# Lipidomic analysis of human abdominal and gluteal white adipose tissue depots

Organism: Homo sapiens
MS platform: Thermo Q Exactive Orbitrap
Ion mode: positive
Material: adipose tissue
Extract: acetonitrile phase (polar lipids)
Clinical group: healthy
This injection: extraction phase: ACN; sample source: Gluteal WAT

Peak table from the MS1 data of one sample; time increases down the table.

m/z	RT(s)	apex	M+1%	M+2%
453.3444	51	1.6e5	-	-
514.8763	51	1.4e5	-	-
628.8605	51	1.0e5	-	-
296.1860	53	4.7e5	-	-
261.2223	53	4.4e5	-	-
264.2325	53	4.2e5	-	-
309.2278	53	3.9e5	-	-
269.1423	53	3.3e5	-	-
314.2331	53	3.2e5	-	-
260.1860	53	2.8e5	-	-
271.1521	53	2.5e5	-	-
315.1790	53	1.6e5	-	-
266.1976	53	9.8e4	-	-
344.2210	56	3.4e5	-	-
838.5433	56	3.3e5	56	-
267.1571	56	2.2e5	-	-
293.1971	56	2.0e5	-	-
277.1285	56	1.8e5	-	-
996.6010	59	4.5e5	53	-
338.2694	59	3.7e5	-	-
868.5538	59	1.8e5	-	-
513.3237	59	8.5e4	-	-
286.2382	61	3.3e5	-	-
478.3538	61	2.8e5	-	-
491.7968	61	2.8e5	54	-
298.2384	61	2.4e5	-	-
273.1849	61	2.1e5	-	-
362.8663	61	1.9e5	-	-
520.8177	61	1.9e5	-	-
388.1856	61	1.9e5	-	-
456.7943	61	1.8e5	-	-
356.9099	61	1.8e5	-	-
283.1909	61	1.6e5	-	-
406.7868	61	1.6e5	-	-
299.1842	61	1.4e5	-	-
350.8931	61	1.3e5	-	-
297.2066	61	1.3e5	-	-
293.1739	61	1.3e5	-	-
418.8809	61	1.1e5	-	-
372.2750	61	9.5e4	-	-
430.8544	61	8.4e4	-	-
344.2435	61	7.4e4	-	-
255.1960	64	5.7e5	-	-
331.0025	64	5.6e5	-	-
452.3381	64	4.2e5	-	-
300.2538	64	4.1e5	20	-
483.3415	64	3.9e5	-	-
505.3539	64	2.8e5	-	-
256.8510	64	2.5e5	-	-
255.1591	64	2.0e5	-	-
340.2122	64	2.0e5	-	-
313.2377	64	1.9e5	-	-
513.8099	64	1.8e5	-	-
342.2643	64	1.5e5	-	-
386.2545	64	1.0e5	-	-
307.1892	64	1.0e5	-	-
412.7678	64	9.0e4	-	-
346.8807	64	9.0e4	-	-
354.2646	64	8.4e4	-	-
321.2052	64	8.1e4	-	-
400.3067	64	8.0e4	-	-
337.2003	64	7.9e4	-	-
282.9056	64	7.5e4	-	-
416.7583	64	7.5e4	-	-
816.5690	67	5.6e5	57	-
463.8023	67	4.8e5	46	-
361.2352	67	4.7e5	-	-
384.3116	67	4.6e5	26	-
417.3013	67	4.0e5	62	-
294.8615	67	3.7e5	76	-
321.2429	67	3.6e5	-	-
303.2323	67	3.4e5	-	-
860.5954	67	3.3e5	35	-
266.1751	67	3.2e5	-	-
311.1853	67	3.0e5	-	-
414.2857	67	2.7e5	-	-
317.2853	67	2.7e5	-	-
330.2643	67	2.7e5	-	-
341.1963	67	2.4e5	-	-
285.2064	67	2.2e5	-	-
768.5379	67	2.1e5	-	-
311.2220	67	1.9e5	-	-
316.2485	67	1.8e5	-	-
356.2798	67	1.8e5	-	-
395.3649	67	1.8e5	-	-
265.1802	67	1.6e5	-	-
328.2485	67	1.6e5	-	-
335.2205	67	1.4e5	-	-
375.7676	67	1.4e5	-	-
390.3220	67	1.4e5	-	-
386.2909	67	1.2e5	-	-
300.2172	67	1.2e5	-	-
319.2260	67	1.2e5	-	-
269.1751	67	1.1e5	-	-
360.2747	67	8.3e4	-	-
447.7888	67	7.9e4	-	-
344.2801	69	1.7e5	-	-
274.2381	69	8.4e4	-	-
326.2329	69	8.2e4	-	-
571.3276	69	7.1e4	-	-
314.2695	72	4.2e5	-	-
251.2010	72	2.9e5	-	-
279.1960	72	2.2e5	-	-
278.8939	72	2.2e5	-	-
291.1945	72	1.7e5	-	-
316.2851	72	1.7e5	-	-
263.2011	72	1.3e5	-	-
284.8502	72	1.2e5	-	-
303.1957	72	1.1e5	-	-
476.3078	72	7.8e4	-	-
253.2167	75	1.6e5	-	-
339.1935	75	1.6e5	-	-
293.2113	75	1.5e5	-	-
370.2960	75	1.5e5	-	-
257.1852	75	1.4e5	-	-
376.2702	75	1.3e5	-	-
352.2851	75	9.8e4	-	-
408.3329	75	6.8e4	-	-
346.2959	75	5.7e4	-	-
327.2018	75	5.5e4	-	-
254.2483	78	5.0e5	-	-
343.2959	78	4.1e5	-	-
288.2539	78	3.6e5	-	-
286.3110	78	3.2e5	-	-
425.2932	78	3.2e5	-	-
324.2750	78	2.6e5	-	-
387.3590	78	1.6e5	-	-
341.2693	78	1.3e5	-	-
262.8884	78	1.3e5	-	-
270.3161	78	1.2e5	-	-
325.2377	78	1.1e5	-	-
542.4274	78	7.3e4	-	-
341.2329	78	6.7e4	-	-
340.2852	78	4.6e4	-	-
392.3532	80	5.5e5	-	-
283.2275	80	2.8e5	19	-
305.2102	80	1.5e5	-	-
370.2594	80	1.4e5	-	-
368.8229	80	7.5e4	-	-
325.2014	83	4.1e5	-	-
253.1805	83	4.1e5	-	-
372.1368	83	3.1e5	-	-
513.2587	83	2.9e5	-	-
323.2216	83	1.2e5	-	-
343.1321	83	1.0e5	-	-
376.3068	85	3.6e5	19	-
260.2228	85	3.3e5	-	-
360.3117	85	2.1e5	-	-
382.3172	85	2.0e5	-	-
332.2802	85	1.9e5	-	-
337.2363	85	1.6e5	-	-
358.2959	85	1.2e5	-	-
453.3264	85	1.2e5	-	-
277.2166	85	1.0e5	-	-
307.2267	85	9.3e4	-	-
404.3382	85	6.3e4	-	-
352.3217	85	5.6e4	-	-
286.9492	85	4.9e4	-	-
309.2066	88	2.3e5	-	-
253.1628	88	1.5e5	-	-
287.2009	88	9.5e4	-	-
278.2485	88	6.5e4	-	-
267.9181	88	5.7e4	-	-
284.9086	88	3.8e4	-	-
308.2227	91	5.0e5	-	-
299.1624	91	4.3e5	-	-
350.2694	91	7.5e4	-	-
311.8691	91	6.7e4	-	-
379.8567	91	6.4e4	-	-
486.8686	91	6.2e4	-	-
437.3751	94	3.6e5	-	-
459.3569	94	2.1e5	36	-
339.2172	94	9.7e4	-	-
351.2534	94	8.7e4	-	-
344.3165	94	4.9e4	-	-
293.1754	96	2.9e5	-	-
312.2540	96	1.5e5	-	-
286.2748	96	7.2e4	-	-
554.8557	96	4.0e4	-	-
265.2169	99	2.0e5	-	-
384.3480	99	1.9e5	-	-
294.2432	99	1.0e5	-	-
298.2465	99	7.4e4	-	-
345.2642	99	3.4e4	-	-
424.8374	99	3.4e4	-	-
302.3061	102	4.9e5	-	-
310.2363	102	3.0e5	-	-
616.1782	102	2.1e5	38	-
477.0973	102	1.1e5	-	-
648.3868	102	9.8e4	-	-
298.2748	102	9.7e4	-	-
425.1355	102	9.5e4	-	-
653.3423	102	7.7e4	-	-
442.1259	102	6.0e4	-	-
499.0798	102	5.6e4	-	-
415.1069	102	3.8e4	-	-
359.3722	102	2.7e4	-	-
660.4911	104	6.5e4	-	-
314.3059	104	6.2e4	-	-
323.2584	104	5.8e4	-	-
362.2544	104	5.4e4	-	-
493.1233	104	4.7e4	-	-
396.3117	104	4.4e4	-	-
299.3508	104	2.9e4	-	-
616.4645	107	9.1e4	-	-
333.2409	107	4.9e4	-	-
368.3168	107	4.6e4	-	-
378.2763	107	4.6e4	-	-
280.2641	110	1.8e5	-	-
320.2568	110	1.6e5	-	-
324.2538	110	1.3e5	-	-
572.4383	110	1.2e5	-	-
542.3255	110	8.0e4	-	-
279.0941	110	3.7e4	-	-
296.2592	112	3.4e5	-	-
504.3212	112	2.0e5	-	-
318.2416	112	1.9e5	-	-
548.3476	112	1.9e5	-	-
592.3739	112	1.9e5	40	-
528.4118	112	1.8e5	-	-
314.3422	112	1.8e5	-	-
372.3117	112	1.7e5	-	-
460.2947	112	1.5e5	-	-
425.3675	112	5.0e4	-	-
263.2374	112	4.8e4	-	-
335.2574	112	4.0e4	-	-
398.3636	112	3.7e4	-	-
420.3846	115	4.6e5	-	-
371.3274	115	3.4e5	-	-
255.2325	115	2.6e5	18	-
415.3904	115	2.4e5	-	-
484.3857	115	2.3e5	-	-
318.3010	115	2.1e5	-	-
281.1737	115	1.7e5	-	-
488.3597	115	6.8e4	-	-
518.3252	115	6.7e4	-	-
369.3008	115	6.5e4	-	-
557.4465	115	4.0e4	-	-
545.4620	115	3.9e4	-	-
366.3013	115	3.8e4	-	-
474.3802	115	3.5e4	-	-
453.3989	115	3.1e4	-	-
273.1855	118	4.2e5	-	-
440.3595	118	2.5e5	-	-
311.2585	118	1.3e5	-	-
444.3329	118	6.4e4	-	-
382.8379	118	3.6e4	-	-
440.8714	118	2.8e4	-	-
396.3330	120	2.0e5	22	50
370.2958	120	1.6e5	-	-
305.2477	120	5.3e4	-	-
498.4013	123	1.6e5	29	-
542.4272	123	1.2e5	-	-
386.3272	123	8.4e4	-	-
436.8112	123	3.0e4	-	-
369.1259	126	3.6e5	25	-
414.1838	126	2.5e5	-	-
468.3098	126	1.6e5	34	-
316.3217	126	1.3e5	-	-
352.3065	126	1.2e5	-	-
370.3324	126	1.1e5	-	-
335.2799	126	8.6e4	-	-
630.4803	126	8.1e4	-	-
439.1513	126	7.1e4	-	-
674.5066	126	6.5e4	-	-
392.3142	126	5.3e4	-	-
272.2226	126	3.2e4	-	-
332.3318	128	5.5e5	26	-
308.2801	128	2.9e5	-	-
454.3750	128	1.6e5	-	-
766.5327	128	1.3e5	-	-
372.1668	128	5.6e4	-	-
395.7906	128	3.8e4	-	-
291.2536	131	4.3e5	18	-
305.2692	131	4.2e5	17	-
288.2539	131	3.2e5	-	-
722.5065	131	3.1e5	37	-
322.2958	131	2.5e5	18	-
396.2753	131	9.6e4	-	-
586.4535	131	8.1e4	-	-
491.1130	131	7.2e4	-	-
284.2955	131	6.1e4	-	-
507.1388	131	4.2e4	-	-
456.1416	131	4.1e4	-	-
304.1550	131	3.6e4	-	-
543.4310	131	3.6e4	-	-
806.4814	134	2.3e5	-	-
646.4546	134	4.5e4	-	-
277.1289	134	3.9e4	-	-
294.8790	136	1.6e5	-	-
304.8961	136	8.0e4	-	-
366.3222	136	7.9e4	-	-
291.2316	136	6.7e4	-	-
624.4425	136	5.6e4	-	-
349.2955	136	5.5e4	-	-
334.2510	136	4.1e4	-	-
379.3080	136	4.0e4	-	-
852.5698	139	2.7e5	-	-
269.2481	139	1.7e5	-	-
441.3319	139	1.6e5	-	-
636.3854	139	1.4e5	-	-
580.4168	139	7.2e4	63	-
261.2430	139	4.7e4	-	-
602.9314	139	4.6e4	-	-
455.3783	139	4.4e4	-	-
548.3477	139	3.6e4	-	-
377.3106	139	3.5e4	-	-
762.4550	142	5.2e5	43	-
767.4111	142	4.1e5	44	-
808.5432	142	3.7e5	-	-
790.4862	142	1.8e5	-	-
419.3172	142	1.5e5	39	-
363.8710	142	4.2e4	-	-
728.4498	144	3.7e5	-	-
764.5169	144	3.2e5	52	-
776.5746	144	2.7e5	53	-
485.3586	144	1.8e5	-	-
507.3702	144	1.4e5	-	-
410.3486	144	1.4e5	-	-
372.3481	144	1.3e5	-	-
394.3303	144	7.2e4	-	-
558.9053	144	5.7e4	-	-
431.8587	144	4.3e4	-	-
527.3680	144	4.1e4	-	-
302.2332	144	3.6e4	-	-
732.5485	147	4.5e5	42	-
287.2223	147	2.1e5	-	-
332.2801	147	9.6e4	-	-
325.2742	147	7.2e4	-	-
400.3430	147	5.7e4	-	-
337.2743	147	5.1e4	-	-
254.1393	147	3.4e4	-	-
281.2958	150	4.6e5	-	-
720.4907	150	3.1e5	-	-
282.2797	150	2.0e5	-	-
463.3440	150	1.7e5	48	-
542.3228	150	1.0e5	-	-
524.2766	150	7.0e4	-	-
323.2223	150	4.6e4	-	-
404.8200	150	3.6e4	-	-
676.4643	152	1.8e5	-	-
486.3799	152	1.4e5	-	-
324.2903	152	1.4e5	-	-
441.8320	152	1.1e5	-	-
558.4027	152	9.1e4	-	-
864.6270	152	8.9e4	-	-
381.3413	152	8.1e4	-	-
293.2481	152	6.6e4	-	-
774.5492	152	3.9e4	-	-
397.2957	155	2.9e5	-	-
412.3794	155	2.5e5	-	-
820.6007	155	1.9e5	-	-
442.3535	155	1.6e5	-	-
329.2805	155	1.5e5	-	-
353.2684	155	1.5e5	-	-
339.2900	155	1.4e5	-	-
378.2762	155	1.1e5	-	-
511.3047	155	1.1e5	-	-
271.1545	155	5.2e4	-	-
479.2628	155	3.9e4	-	-
482.3255	157	4.7e5	-	-
478.2941	157	4.4e5	28	-
735.4207	157	3.8e5	-	-
336.3114	157	3.5e5	21	-
776.5747	157	3.4e5	-	-
319.2850	157	2.9e5	-	-
438.3226	157	2.0e5	-	-
758.4965	157	1.9e5	-	-
632.4382	157	1.4e5	-	-
514.3774	157	1.3e5	74	-
536.3909	157	1.3e5	49	-
307.1908	157	7.0e4	-	-
505.8575	157	3.8e4	-	-
373.2357	160	2.8e5	-	-
613.4268	160	1.7e5	46	-
334.3115	160	1.3e5	-	-
316.2853	160	1.1e5	-	-
604.4430	160	7.2e4	-	-
658.4838	160	4.7e4	-	-
401.1758	160	4.7e4	-	-
442.1259	160	4.1e4	-	-
375.2514	163	2.9e5	-	-
438.3955	163	2.9e5	-	-
331.2250	163	1.7e5	-	-
492.3650	163	1.5e5	67	-
384.3114	163	1.3e5	-	-
326.2695	163	1.2e5	-	-
385.1789	163	1.1e5	-	-
588.4118	163	7.9e4	-	-
560.4171	163	7.0e4	-	-
922.6692	163	6.7e4	-	-
297.2066	163	6.7e4	-	-
285.2430	163	6.1e4	-	-
292.2852	163	4.0e4	-	-
470.3516	165	2.6e5	40	-
311.2951	165	1.4e5	-	-
327.2022	165	4.0e4	-	-
744.4452	168	3.5e5	44	-
749.4007	168	3.2e5	-	-
443.4218	168	2.8e5	22	-
